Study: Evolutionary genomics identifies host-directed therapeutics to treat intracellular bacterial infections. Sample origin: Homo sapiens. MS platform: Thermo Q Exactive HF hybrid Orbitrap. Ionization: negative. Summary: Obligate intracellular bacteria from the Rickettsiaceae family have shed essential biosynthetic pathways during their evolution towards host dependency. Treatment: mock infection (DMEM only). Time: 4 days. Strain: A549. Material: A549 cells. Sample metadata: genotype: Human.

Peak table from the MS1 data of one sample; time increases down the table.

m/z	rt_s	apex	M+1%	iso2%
311.9749	485	9.9e4	-	-
243.9871	485	9.9e4	-	-
261.0286	485	1.1e6	5	4
159.0465	485	7.0e5	-	-
235.0758	485	6.9e5	10	-
137.0339	485	2.6e5	-	-
334.0246	485	2.5e5	-	-
173.0930	485	2.0e5	-	-
276.1023	485	1.7e5	-	-
156.0276	485	1.6e5	-	-
402.0121	485	1.5e5	-	-
176.0367	485	1.2e5	-	-
191.0496	485	1.1e5	-	-
301.1518	485	1.1e5	-	-
136.0331	486	1.3e6	-	-
281.1143	486	1.2e6	14	-
96.9696	486	1.1e6	-	-
130.0509	486	1.0e6	9	-
324.0538	486	3.8e5	18	-
420.1184	486	3.2e5	18	-
274.9740	486	3.0e5	12	-
233.9706	486	2.9e5	-	-
225.0616	486	2.6e5	-	-
349.1017	486	2.4e5	-	-
94.9950	486	2.1e5	-	-
98.9068	486	1.9e5	-	-
321.0350	486	1.6e5	-	-
283.0507	486	1.3e5	-	-
258.1459	486	1.1e6	13	-
115.0036	486	3.1e5	-	-
105.0193	486	2.8e5	-	-
177.0338	486	2.7e5	-	-
282.0426	486	2.7e5	-	-
374.1093	486	2.3e5	-	-
268.0592	486	1.8e5	-	-
120.0124	486	1.6e5	-	-
233.9300	486	1.5e5	-	-
371.0906	486	1.4e5	-	-
308.0988	486	1.2e5	-	-
271.0913	486	1.2e5	-	-
190.9839	486	1.1e5	-	-
257.0880	486	1.1e5	-	-
370.1147	486	1.0e5	-	-
275.9982	486	1.0e5	-	-
256.1305	486	9.8e4	-	-
135.0018	487	4.3e5	7	-
328.0483	487	2.3e5	-	-
135.0360	487	2.0e5	11	-
304.9770	487	1.5e5	-	-
228.9576	487	1.2e5	-	-
61.9882	487	1.2e6	-	-
287.0522	487	9.0e5	10	-
113.0243	487	8.6e5	6	-
161.0455	487	8.4e5	5	-
447.1358	487	7.1e5	13	-
187.9418	487	6.9e5	-	-
425.0916	487	6.1e5	18	-
403.1649	487	5.6e5	15	-
140.9860	487	5.4e5	-	-
232.9313	487	5.2e5	19	-
211.0823	487	4.5e5	-	-
165.0224	487	3.8e5	-	-
226.9607	487	3.4e5	-	-
164.9569	487	2.8e5	-	-
116.9285	487	2.7e5	-	-
229.9371	487	2.6e5	-	-
112.9641	487	1.9e5	-	-
111.0199	487	1.7e5	-	-
172.9578	487	1.4e5	-	-
440.9520	487	1.4e5	-	-
68.9957	487	1.4e5	-	-
149.0454	487	1.3e5	-	-
89.2764	487	1.3e5	-	-
232.9443	487	1.1e5	-	-
186.9339	487	1.1e5	-	-
497.1993	487	1.1e5	-	-
71.0138	487	1.0e5	-	-
195.0511	487	9.8e4	-	-
126.9050	488	7.7e5	-	-
196.0727	488	5.5e5	10	-
102.9568	488	5.4e5	-	-
374.0942	488	5.3e5	15	-
80.9749	488	3.9e5	-	-
129.9757	488	3.9e5	-	-
154.9655	488	3.8e5	-	-
87.0088	488	3.7e5	-	-
179.0560	488	3.1e5	-	-
134.0472	488	3.0e5	-	-
75.0087	488	2.8e5	-	-
230.1145	488	2.7e5	-	-
144.9917	488	1.9e5	-	-
274.1408	488	1.6e5	-	-
262.0868	488	1.5e5	-	-
322.9138	488	1.5e5	-	-
372.9643	488	1.5e5	-	-
101.0244	488	1.3e5	-	-
254.9264	488	1.2e5	-	-
405.2358	488	1.1e5	-	-
387.2254	488	1.0e5	-	-
96.9696	488	1.1e6	-	-
